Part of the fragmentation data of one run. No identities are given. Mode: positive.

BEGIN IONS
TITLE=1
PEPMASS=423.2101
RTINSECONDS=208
167.074 999
170.061 205
181.060 130
150.095 119
350.113 114
193.090 105
168.078 99
161.064 71
163.079 65
423.207 61
201.026 55
182.067 43
219.106 41
181.091 40
133.068 32
123.046 31
187.078 30
131.051 30
421.243 28
107.051 26
151.078 22
421.193 22
141.015 22
263.085 22
137.064 21
175.079 21
END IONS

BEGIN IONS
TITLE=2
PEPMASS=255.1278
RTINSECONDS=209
181.060 999
235.186 524
253.197 294
207.191 222
138.118 146
140.033 143
182.063 133
151.128 123
167.122 111
107.050 102
166.036 100
153.143 100
180.053 98
152.057 93
148.079 93
164.057 61
120.082 61
181.137 59
236.189 57
152.132 53
137.111 50
95.062 48
139.124 46
227.063 45
189.048 42
208.193 40
164.032 40
234.956 38
END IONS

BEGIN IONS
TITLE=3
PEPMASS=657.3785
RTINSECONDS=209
657.379 999
469.219 414
471.235 352
263.086 119
467.201 101
470.226 93
341.165 90
472.240 90
415.173 86
245.075 68
181.055 52
473.216 43
655.352 42
468.204 38
301.141 34
453.226 33
299.086 29
369.134 28
315.083 26
466.186 25
297.071 23
277.108 22
353.196 22
296.089 19
655.241 19
342.165 19
451.208 19
264.091 18
END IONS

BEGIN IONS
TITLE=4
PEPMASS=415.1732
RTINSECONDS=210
245.076 999
263.086 958
227.065 370
264.090 107
246.079 104
209.054 90
415.173 70
281.098 54
189.048 49
228.068 39
171.036 31
END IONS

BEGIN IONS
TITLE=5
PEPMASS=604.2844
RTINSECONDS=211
415.173 999
263.087 522
245.076 294
416.177 201
227.065 89
264.090 51
433.184 46
417.178 42
281.097 30
246.079 29
END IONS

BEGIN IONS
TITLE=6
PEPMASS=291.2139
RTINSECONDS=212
170.122 999
178.091 775
160.080 306
152.111 273
132.084 229
134.100 124
171.125 90
179.094 72
124.115 59
133.090 48
96.047 42
136.079 37
210.155 31
164.148 31
150.095 31
161.083 31
117.061 30
108.083 23
245.076 21
100.042 20
END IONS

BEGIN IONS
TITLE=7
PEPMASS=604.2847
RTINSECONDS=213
415.173 999
263.087 692
245.076 343
416.177 197
227.065 90
264.090 64
433.184 44
281.098 42
417.178 40
246.078 32
END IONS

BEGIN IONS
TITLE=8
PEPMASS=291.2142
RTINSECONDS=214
170.122 999
178.091 743
160.080 356
152.111 260
132.084 254
134.100 143
171.125 79
179.093 73
133.091 62
124.115 60
96.047 40
150.095 39
136.079 36
164.148 34
108.083 33
161.083 31
117.061 30
153.115 25
210.156 23
100.042 20
END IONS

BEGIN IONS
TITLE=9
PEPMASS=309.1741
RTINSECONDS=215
307.159 999
309.175 275
289.148 69
181.055 32
291.214 29
290.217 28
END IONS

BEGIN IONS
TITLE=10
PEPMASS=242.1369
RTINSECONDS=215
168.062 999
170.059 240
116.065 210
151.035 177
115.057 154
169.065 69
153.035 63
133.092 61
132.085 41
143.064 27
117.064 22
END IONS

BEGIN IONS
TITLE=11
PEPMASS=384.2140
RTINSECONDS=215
384.214 999
381.708 192
258.142 184
89.063 148
133.089 144
382.207 115
249.108 93
381.205 88
177.115 82
251.087 75
207.062 64
181.053 58
233.077 55
231.095 49
365.258 45
277.101 43
365.198 41
257.113 41
259.146 40
321.126 40
301.106 40
243.124 34
151.044 33
218.101 33
196.093 32
240.120 31
359.691 29
189.049 27
END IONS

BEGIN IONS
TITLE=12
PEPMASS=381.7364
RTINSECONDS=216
258.143 999
379.219 442
133.089 404
379.183 381
251.087 355
89.063 291
207.060 287
277.103 285
225.116 251
359.191 244
181.051 237
233.078 218
218.103 200
196.092 169
365.205 168
365.255 161
321.128 155
380.216 153
259.147 147
240.118 140
174.078 135
249.117 117
267.127 107
359.697 98
239.098 97
123.047 96
305.113 94
177.115 93
END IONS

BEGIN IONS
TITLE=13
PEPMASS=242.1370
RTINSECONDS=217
168.062 999
170.059 238
116.065 225
151.036 180
115.057 136
169.066 73
133.092 71
153.034 67
143.065 48
132.084 47
117.063 24
END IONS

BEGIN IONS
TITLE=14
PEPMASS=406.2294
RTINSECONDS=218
406.229 999
403.724 235
133.089 138
403.222 136
89.063 130
251.088 80
404.224 74
277.105 63
207.061 59
233.079 56
177.118 49
144.081 39
225.150 34
181.053 32
389.209 32
196.092 32
234.090 31
391.221 30
381.707 28
381.207 28
174.076 28
275.127 24
240.117 23
218.108 23
287.123 21
227.113 18
303.121 18
321.131 17
END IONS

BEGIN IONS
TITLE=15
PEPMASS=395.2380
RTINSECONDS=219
393.205 999
133.090 741
89.062 729
105.037 387
163.080 300
177.117 300
392.211 272
236.136 264
181.055 229
144.078 199
149.065 175
379.274 158
285.072 157
87.047 132
124.087 126
262.163 126
267.057 123
197.019 112
215.029 112
241.080 110
375.217 109
204.105 107
233.085 105
361.257 103
114.068 101
137.064 101
193.070 100
166.091 95
END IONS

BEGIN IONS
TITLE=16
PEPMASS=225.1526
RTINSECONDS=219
105.037 999
149.065 706
215.029 147
197.018 107
207.193 98
95.054 91
163.032 89
174.989 88
77.040 73
106.040 66
154.129 60
151.127 57
156.977 50
201.050 49
184.976 49
181.045 48
206.163 47
160.999 39
165.030 39
183.038 38
150.067 36
223.189 34
123.088 34
105.072 33
179.006 31
100.995 30
149.032 30
216.032 29
END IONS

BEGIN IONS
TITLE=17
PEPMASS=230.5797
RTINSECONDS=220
215.030 999
105.037 930
197.019 786
179.008 488
149.065 347
160.996 254
95.052 127
77.041 100
216.034 94
106.041 92
163.034 84
198.022 67
150.068 53
145.022 49
117.005 48
180.011 46
119.005 40
181.044 35
100.994 30
56.968 29
184.011 22
162.000 21
219.023 21
END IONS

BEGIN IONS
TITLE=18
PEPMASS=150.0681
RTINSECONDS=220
105.038 999
95.052 265
77.041 221
106.042 94
96.056 23
END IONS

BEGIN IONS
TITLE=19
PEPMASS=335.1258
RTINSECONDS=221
230.078 999
105.037 856
215.030 515
285.074 474
197.019 401
267.063 398
179.008 260
163.034 219
149.065 182
207.061 164
160.997 129
181.045 128
145.022 105
225.072 88
249.052 83
106.040 62
286.078 55
216.034 43
268.067 43
231.081 36
198.023 33
95.052 30
233.041 29
180.011 22
77.041 22
100.994 21
END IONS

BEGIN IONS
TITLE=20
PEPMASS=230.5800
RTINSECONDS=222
105.038 999
215.030 966
197.019 773
179.008 454
149.065 391
160.997 235
95.052 119
77.042 94
106.041 93
216.034 92
198.023 73
163.034 70
150.068 53
117.005 45
181.045 44
180.012 40
145.022 38
119.006 37
100.994 34
162.000 24
219.023 23
137.018 21
END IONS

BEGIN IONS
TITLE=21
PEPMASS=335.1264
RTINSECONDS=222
230.078 999
105.037 847
215.031 524
285.075 474
197.019 406
267.064 392
179.008 243
163.034 214
149.065 186
207.062 158
181.045 130
160.997 126
145.023 98
249.052 89
225.073 85
106.041 63
286.078 50
268.067 46
216.034 38
198.023 34
231.081 34
95.053 31
233.041 29
77.041 23
END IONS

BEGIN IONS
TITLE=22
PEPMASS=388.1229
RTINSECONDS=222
181.056 999
215.030 486
105.037 456
285.074 424
267.064 324
197.019 311
149.065 254
282.094 208
179.008 172
153.060 101
163.033 98
182.059 92
185.088 90
371.090 73
230.081 67
160.997 58
286.077 54
283.094 54
249.056 52
145.022 52
305.036 50
268.068 48
287.022 47
137.064 43
216.034 42
233.087 38
106.039 37
286.163 37
END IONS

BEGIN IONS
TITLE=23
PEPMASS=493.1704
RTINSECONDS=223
181.056 999
285.074 300
388.123 230
267.064 227
185.088 148
215.031 137
182.060 110
403.104 103
197.020 100
224.060 100
153.060 73
105.037 65
179.008 61
249.053 56
281.079 48
465.123 47
447.112 45
309.075 43
283.162 42
283.090 41
286.078 40
296.084 37
299.090 34
287.078 34
170.064 33
268.067 32
321.075 30
389.126 29
END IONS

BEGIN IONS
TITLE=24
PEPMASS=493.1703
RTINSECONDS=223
181.056 999
285.075 285
267.063 228
388.123 173
215.030 170
185.087 133
197.019 113
182.059 108
403.105 99
224.060 95
153.060 73
179.008 70
105.037 68
249.052 46
447.112 44
286.078 42
309.075 42
281.080 39
283.090 37
465.121 36
299.090 36
160.997 35
268.066 32
296.084 30
170.063 30
163.034 28
287.077 27
283.162 25
END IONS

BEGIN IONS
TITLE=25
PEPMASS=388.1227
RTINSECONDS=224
181.056 999
215.030 525
105.037 488
285.074 403
197.019 340
267.063 310
149.065 224
179.007 220
282.093 195
153.060 173
182.058 119
185.088 99
163.034 95
160.996 85
230.078 66
186.096 56
249.054 53
286.081 51
283.095 50
305.039 47
137.064 47
198.022 47
287.026 47
154.068 44
216.033 43
371.090 42
170.065 41
309.077 40
END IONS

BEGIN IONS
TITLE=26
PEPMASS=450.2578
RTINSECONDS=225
450.258 999
447.250 296
447.752 167
133.091 96
89.062 86
448.253 66
233.082 58
425.234 40
177.117 39
151.044 39
251.088 35
181.055 33
144.083 32
277.103 28
301.105 28
448.752 24
196.093 24
262.134 23
240.121 22
221.144 20
285.072 19
215.032 19
218.107 19
247.093 19
207.065 18
321.135 17
161.071 16
425.738 15
END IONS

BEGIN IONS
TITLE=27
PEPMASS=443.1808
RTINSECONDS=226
233.086 999
234.090 123
301.105 101
231.107 61
181.055 34
441.263 30
151.044 30
247.093 27
319.117 23
283.095 23
302.111 21
END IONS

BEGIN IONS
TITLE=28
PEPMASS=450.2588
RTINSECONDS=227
450.257 999
301.106 293
181.057 245
233.084 219
447.254 216
133.091 173
447.754 169
89.062 164
251.170 161
289.111 158
448.247 145
447.299 124
151.046 115
433.265 109
247.092 107
237.122 90
319.117 90
177.119 90
435.293 78
431.223 75
263.089 75
277.108 73
215.029 73
102.070 72
305.101 70
229.087 70
433.228 65
137.064 64
END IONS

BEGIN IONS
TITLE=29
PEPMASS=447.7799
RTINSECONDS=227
233.086 999
263.091 668
445.254 550
133.090 508
259.124 469
181.056 457
245.078 439
237.117 420
247.094 352
301.105 336
289.112 309
234.086 291
89.062 272
235.094 256
446.252 224
303.118 220
229.085 202
275.091 187
283.098 180
283.253 153
431.274 153
303.089 150
277.106 149
151.045 138
285.077 136
257.077 134
445.195 131
385.174 130
END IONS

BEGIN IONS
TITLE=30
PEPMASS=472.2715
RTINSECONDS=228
472.272 999
469.263 229
469.765 132
233.085 79
133.090 69
89.063 68
470.269 54
177.118 40
333.134 38
265.149 37
144.082 37
277.105 34
301.105 33
181.055 29
261.116 26
166.096 25
275.090 25
267.132 25
447.253 21
221.144 21
251.088 21
285.071 21
345.187 20
321.130 20
262.130 20
240.120 20
259.092 19
263.089 19
END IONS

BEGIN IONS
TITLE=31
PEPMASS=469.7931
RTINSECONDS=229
467.276 999
133.090 958
344.184 930
89.062 738
177.117 458
468.278 458
233.082 281
144.081 227
277.107 223
251.087 210
275.089 205
343.176 194
447.252 185
267.065 183
181.054 182
261.118 166
301.108 165
221.146 160
309.076 156
102.070 156
240.120 155
215.031 152
124.084 144
345.186 134
449.235 131
285.168 128
285.077 124
263.093 120
END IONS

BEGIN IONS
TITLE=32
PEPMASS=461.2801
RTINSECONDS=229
233.086 999
251.170 770
89.063 488
279.100 392
133.091 390
321.171 358
275.089 271
339.184 263
181.057 259
249.153 209
459.261 209
167.112 202
261.107 190
263.090 189
461.278 186
204.053 184
458.247 184
234.095 170
151.045 162
301.105 161
399.086 159
149.102 155
289.107 151
102.071 142
149.064 133
177.119 132
215.033 129
245.078 123
END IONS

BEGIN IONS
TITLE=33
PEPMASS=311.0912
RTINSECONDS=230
156.082 999
156.017 423
108.048 411
92.052 249
311.091 186
245.112 128
154.066 124
173.064 92
155.074 88
218.030 88
157.085 71
230.088 53
127.055 42
141.058 40
110.064 33
125.063 31
109.050 27
93.058 22
157.020 21
209.077 21
120.059 20
END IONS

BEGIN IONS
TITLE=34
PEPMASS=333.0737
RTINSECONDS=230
149.065 999
333.074 864
209.077 606
331.217 579
105.037 452
257.137 342
197.018 336
215.030 322
191.067 313
251.097 309
247.094 224
331.164 194
173.057 183
233.087 169
249.075 168
229.084 144
179.008 138
235.094 128
250.948 120
255.073 110
267.164 107
137.065 100
317.187 100
232.938 93
285.137 91
174.996 87
150.071 85
205.087 84
END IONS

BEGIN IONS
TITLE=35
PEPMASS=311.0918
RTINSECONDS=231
156.083 999
156.017 420
108.048 412
92.053 232
311.092 182
245.112 124
154.067 119
173.064 88
155.074 87
218.031 80
157.086 58
230.088 50
209.077 42
127.055 42
141.058 38
110.064 34
125.063 32
93.058 23
157.020 22
109.051 21
END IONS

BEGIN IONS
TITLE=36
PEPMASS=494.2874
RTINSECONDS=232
494.287 999
491.279 146
491.779 62
492.282 51
133.091 48
89.063 44
177.119 43
233.086 35
215.030 25
311.093 24
144.081 22
267.166 22
181.057 21
492.247 19
166.095 17
281.181 16
283.062 15
251.092 14
255.079 14
281.146 13
211.152 13
149.066 13
218.108 13
285.077 12
353.143 12
197.022 12
469.759 12
179.008 11
END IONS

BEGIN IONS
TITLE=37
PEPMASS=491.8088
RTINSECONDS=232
489.284 999
133.090 928
89.063 832
303.152 777
233.087 549
177.119 499
490.283 496
161.063 448
293.167 443
151.044 290
397.023 287
311.093 265
277.105 260
124.083 235
181.054 229
255.070 212
166.097 207
267.164 198
267.064 195
475.289 195
283.167 185
385.067 185
353.144 179
265.149 178
234.089 177
473.261 173
263.131 168
305.164 168
END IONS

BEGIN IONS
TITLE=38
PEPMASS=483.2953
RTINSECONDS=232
233.087 999
481.258 498
365.140 299
285.075 288
215.030 240
383.152 205
255.073 164
480.290 153
89.063 146
197.020 145
133.089 144
285.107 144
481.214 138
277.112 115
267.061 112
267.098 103
179.010 98
461.184 94
167.076 93
311.091 92
397.027 90
385.066 89
153.097 83
191.063 83
276.167 83
480.244 83
137.066 82
177.120 82
END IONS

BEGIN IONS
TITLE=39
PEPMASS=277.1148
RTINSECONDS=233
277.115 999
246.121 325
234.960 302
209.079 241
194.088 229
191.066 179
177.122 129
91.059 122
160.118 116
211.082 106
107.089 84
252.971 78
162.095 75
176.944 73
168.072 72
158.936 70
120.086 70
151.042 66
275.183 65
105.039 60
179.065 58
155.063 54
173.058 53
232.179 52
216.948 51
199.084 50
134.099 48
170.087 48
END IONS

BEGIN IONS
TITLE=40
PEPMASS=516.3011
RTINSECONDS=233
516.302 999
513.293 100
513.796 64
133.092 50
89.064 35
514.295 34
177.119 27
277.111 20
166.096 18
233.086 16
144.082 16
305.144 11
221.149 11
385.063 10
514.791 9
251.089 8
193.164 7
307.161 6
196.090 6
265.149 6
211.178 5
218.109 5
134.094 5
306.160 5
135.122 5
261.120 5
375.138 5
262.135 5
END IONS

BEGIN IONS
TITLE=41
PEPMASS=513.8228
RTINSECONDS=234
133.091 999
89.062 511
177.119 503
144.083 423
221.147 260
277.111 225
512.274 188
233.087 182
511.344 165
511.308 162
303.131 159
166.096 143
511.265 142
305.148 139
151.045 131
385.060 124
512.322 115
491.278 111
196.095 109
181.057 107
87.047 101
318.182 98
124.084 92
347.153 88
262.130 88
102.072 85
511.229 85
285.110 84
END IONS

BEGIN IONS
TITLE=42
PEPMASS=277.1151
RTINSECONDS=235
277.115 999
234.959 240
209.077 102
194.090 84
246.122 70
191.067 61
160.119 59
252.970 53
275.189 53
216.950 52
173.052 47
260.162 44
235.958 31
236.957 29
105.038 29
159.100 29
162.102 29
189.052 29
107.091 28
262.155 27
179.067 27
215.031 27
120.084 27
197.018 26
146.102 23
198.936 23
211.077 22
84.963 22
END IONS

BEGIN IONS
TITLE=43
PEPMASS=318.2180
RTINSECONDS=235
116.111 999
318.218 733
117.115 55
98.100 36
END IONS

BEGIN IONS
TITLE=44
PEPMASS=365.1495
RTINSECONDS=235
363.190 999
349.212 975
219.183 711
363.228 676
349.258 422
215.032 377
251.091 370
251.136 354
207.063 294
197.019 273
163.080 225
305.148 217
277.108 215
347.156 214
347.195 196
105.038 180
161.069 179
233.080 169
209.074 162
161.104 156
149.065 148
249.122 148
265.149 144
181.045 142
125.101 136
107.053 135
247.098 134
151.081 132
END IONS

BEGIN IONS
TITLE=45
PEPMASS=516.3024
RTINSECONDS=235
516.302 999
318.182 793
305.147 687
514.264 306
89.063 258
513.295 203
133.091 172
233.086 168
306.149 146
277.115 114
513.798 97
177.120 91
302.151 76
249.122 74
303.135 73
291.095 72
175.154 64
303.095 61
319.184 60
87.048 58
135.121 58
211.177 58
180.113 58
181.058 58
193.168 54
124.087 53
317.176 51
123.048 49
END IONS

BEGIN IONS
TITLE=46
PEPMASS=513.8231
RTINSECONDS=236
318.181 999
305.149 943
233.086 343
133.090 339
89.062 259
319.184 209
511.264 177
303.136 154
511.306 143
302.152 136
177.118 133
181.054 112
137.066 94
512.250 94
306.146 92
512.299 92
259.095 82
301.109 78
289.153 77
124.086 73
301.153 69
291.090 69
277.112 67
127.042 64
249.124 63
351.165 62
318.129 61
151.044 60
END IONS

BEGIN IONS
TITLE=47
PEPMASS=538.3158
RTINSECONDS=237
538.316 999
535.309 119
535.808 60
133.091 51
89.063 46
536.310 45
144.083 38
177.118 35
277.107 24
166.099 23
181.059 21
233.086 20
221.147 13
337.118 13
188.112 12
301.106 11
283.098 10
178.124 9
536.243 8
265.151 7
311.196 7
259.095 7
283.175 7
536.811 7
314.140 7
219.182 7
210.125 7
309.179 6
END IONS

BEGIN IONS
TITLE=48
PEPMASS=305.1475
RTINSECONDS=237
305.148 999
215.032 182
186.062 138
259.095 128
197.019 126
287.190 122
303.219 111
277.107 94
218.090 75
217.105 75
245.078 65
179.010 64
241.082 62
203.066 61
147.085 57
288.206 56
185.059 55
262.196 53
181.057 46
285.209 45
169.056 44
199.070 43
303.130 43
95.088 42
136.082 42
132.087 41
263.086 41
265.105 40
END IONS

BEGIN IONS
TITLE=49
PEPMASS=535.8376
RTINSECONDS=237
133.090 999
89.063 909
533.305 561
177.119 516
347.181 428
233.086 363
447.257 352
144.083 347
221.147 339
465.269 324
534.312 308
277.106 288
166.097 259
429.242 233
323.161 222
259.094 191
337.122 188
325.142 179
181.054 176
267.167 174
249.157 157
411.233 155
178.125 148
307.200 143
533.225 130
307.162 128
219.187 113
348.175 110
END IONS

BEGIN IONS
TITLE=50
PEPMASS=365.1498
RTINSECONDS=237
363.227 999
349.211 529
363.194 526
299.095 242
347.247 216
317.101 215
349.264 205
363.161 194
259.100 177
249.153 140
197.020 136
347.191 135
251.134 131
323.083 127
277.106 125
271.095 114
255.100 108
249.121 107
241.081 92
123.049 89
330.225 84
153.094 84
215.035 84
273.112 83
350.217 81
281.085 80
233.085 78
207.065 77
END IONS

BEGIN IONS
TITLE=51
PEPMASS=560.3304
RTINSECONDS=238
560.330 999
557.322 103
133.091 72
557.824 64
177.120 50
89.063 48
337.119 43
558.324 36
144.083 34
166.097 29
277.107 19
349.179 13
151.045 13
221.146 12
305.145 12
259.095 11
349.208 11
188.111 10
443.215 9
335.195 9
558.829 8
181.057 8
351.191 8
535.308 7
218.105 6
373.132 6
210.128 6
479.265 6
END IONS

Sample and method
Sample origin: Homo sapiens
MS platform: impact
Study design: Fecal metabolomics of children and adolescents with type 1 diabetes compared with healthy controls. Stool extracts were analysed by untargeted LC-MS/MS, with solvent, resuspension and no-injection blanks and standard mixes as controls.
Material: feces
Extract: methanol-water (1:1)
Method: C18 reverse phase, positive ESI, Bruker Maxis Impact
Clinical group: healthy
Project: SEED Grants - - Fecal
Repository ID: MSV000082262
